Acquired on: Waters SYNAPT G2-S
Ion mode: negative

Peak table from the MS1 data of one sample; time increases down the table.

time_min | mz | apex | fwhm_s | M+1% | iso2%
0.97 | 338.050 | 1.1e3 | 7 | - | -
0.97 | 575.094 | 8.8e2 | 3 | - | -
0.97 | 424.901 | 5.9e2 | 7 | - | -
0.97 | 326.937 | 4.4e2 | 8 | - | -
0.97 | 127.040 | 2.9e2 | 13 | - | -
0.97 | 162.023 | 2.5e2 | 9 | - | -
0.97 | 218.012 | 2.3e2 | 16 | - | -
0.97 | 439.866 | 1.7e2 | 8 | - | -
0.99 | 173.092 | 1.7e3 | 3 | - | -
0.99 | 387.018 | 1.6e3 | 4 | - | -
0.99 | 287.040 | 1.4e3 | 4 | - | -
0.99 | 424.050 | 1.3e3 | 8 | - | -
0.99 | 130.050 | 4.5e2 | 8 | - | -
0.99 | 284.938 | 4.1e2 | 10 | - | -
0.99 | 219.992 | 3.6e2 | 6 | - | -
0.99 | 133.050 | 3.2e2 | 8 | - | -
0.99 | 232.988 | 2.5e2 | 7 | - | -
0.99 | 266.034 | 2.2e2 | 7 | - | -
1.00 | 250.039 | 1.1e3 | 3 | - | -
1.00 | 419.120 | 1.1e3 | 4 | - | -
1.00 | 292.958 | 1.1e3 | 8 | - | -
1.00 | 168.981 | 1.0e3 | 7 | - | -
1.00 | 187.072 | 5.5e2 | 5 | - | -
1.00 | 352.832 | 4.1e2 | 17 | - | -
1.00 | 222.044 | 3.9e2 | 4 | - | -
1.00 | 241.978 | 3.7e2 | 9 | - | -
1.00 | 245.013 | 3.6e2 | 3 | - | -
1.00 | 314.877 | 3.2e2 | 18 | - | -
1.00 | 517.089 | 3.0e2 | 4 | - | -
1.00 | 124.016 | 2.8e2 | 5 | - | -
1.00 | 402.993 | 2.4e2 | 6 | - | -
1.00 | 295.060 | 2.4e2 | 7 | - | -
1.00 | 185.046 | 1.8e2 | 9 | - | -
1.00 | 320.936 | 1.0e2 | 6 | - | -
1.02 | 243.062 | 1.5e3 | 6 | - | -
1.02 | 144.066 | 1.5e3 | 5 | - | -
1.02 | 141.019 | 7.0e2 | 6 | - | -
1.02 | 102.055 | 6.1e2 | 4 | - | -
1.02 | 322.892 | 5.6e2 | 10 | - | -
1.02 | 100.077 | 3.5e2 | 6 | - | -
1.02 | 367.789 | 2.9e2 | 6 | - | -
1.02 | 410.988 | 2.5e2 | 18 | - | -
1.02 | 150.971 | 2.3e2 | 6 | - | -
1.04 | 306.920 | 1.6e3 | 8 | - | -
1.04 | 455.086 | 9.1e2 | 5 | 24 | -
1.04 | 278.979 | 8.9e2 | 4 | - | -
1.04 | 181.012 | 8.7e2 | 5 | - | -
1.04 | 322.896 | 6.2e2 | 7 | - | -
1.04 | 189.040 | 5.9e2 | 6 | - | -
1.04 | 194.960 | 5.6e2 | 5 | - | -
1.04 | 615.227 | 2.7e2 | 4 | - | -
1.04 | 234.881 | 2.5e2 | 26 | - | -
1.04 | 420.857 | 1.7e2 | 6 | - | -
1.05 | 135.029 | 4.1e2 | 12 | - | -
1.05 | 679.142 | 3.7e2 | 3 | - | -
1.05 | 406.891 | 2.4e2 | 13 | - | -
1.05 | 218.067 | 2.0e2 | 7 | - | -
1.05 | 123.008 | 2.0e2 | 9 | - | -
1.05 | 412.911 | 1.9e2 | 11 | - | -
1.05 | 482.943 | 1.9e2 | 8 | - | -
1.05 | 246.923 | 1.5e2 | 6 | - | -
1.05 | 155.952 | 1.1e2 | 9 | - | -
1.07 | 281.028 | 1.7e3 | 6 | - | -
1.07 | 330.842 | 1.4e3 | 34 | - | -
1.07 | 180.066 | 8.6e2 | 4 | - | -
1.07 | 308.923 | 7.1e2 | 4 | - | -
1.07 | 324.076 | 6.9e2 | 4 | - | -
1.07 | 325.018 | 6.4e2 | 5 | - | -
1.07 | 558.991 | 2.1e2 | 6 | - | -
1.07 | 152.002 | 2.0e2 | 28 | - | -
1.07 | 190.019 | 1.7e2 | 7 | - | -
1.07 | 195.993 | 1.7e2 | 14 | - | -
1.07 | 292.046 | 1.2e2 | 10 | - | -
1.09 | 113.024 | 1.2e3 | 8 | - | -
1.09 | 330.082 | 1.2e3 | 4 | - | -
1.09 | 342.940 | 9.1e2 | 3 | - | -
1.09 | 480.106 | 7.5e2 | 5 | - | -
1.09 | 187.024 | 4.5e2 | 14 | - | -
1.09 | 470.093 | 3.8e2 | 8 | - | -
1.09 | 345.807 | 2.5e2 | 11 | - | -
1.11 | 379.973 | 1.6e3 | 4 | - | -
1.11 | 262.020 | 1.2e3 | 5 | - | -
1.11 | 282.006 | 1.1e3 | 4 | - | -
1.11 | 395.946 | 8.5e2 | 6 | - | -
1.11 | 317.050 | 6.7e2 | 5 | - | -
1.11 | 296.118 | 5.0e2 | 4 | - | -
1.11 | 357.991 | 4.8e2 | 7 | - | -
1.11 | 294.973 | 4.0e2 | 6 | - | -
1.11 | 131.034 | 3.3e2 | 5 | - | -
1.11 | 487.041 | 2.7e2 | 5 | - | -
1.11 | 303.082 | 2.5e2 | 12 | - | -
1.11 | 193.035 | 2.3e2 | 9 | - | -
1.13 | 125.024 | 1.3e3 | 12 | - | -
1.13 | 418.111 | 1.1e3 | 7 | - | -
1.13 | 581.173 | 6.8e2 | 8 | - | -
1.13 | 266.979 | 6.0e2 | 7 | - | -
1.13 | 356.062 | 5.1e2 | 20 | 25 | -
1.13 | 516.079 | 4.6e2 | 8 | - | -
1.13 | 190.965 | 3.6e2 | 5 | - | -
1.13 | 272.992 | 3.1e2 | 7 | - | -
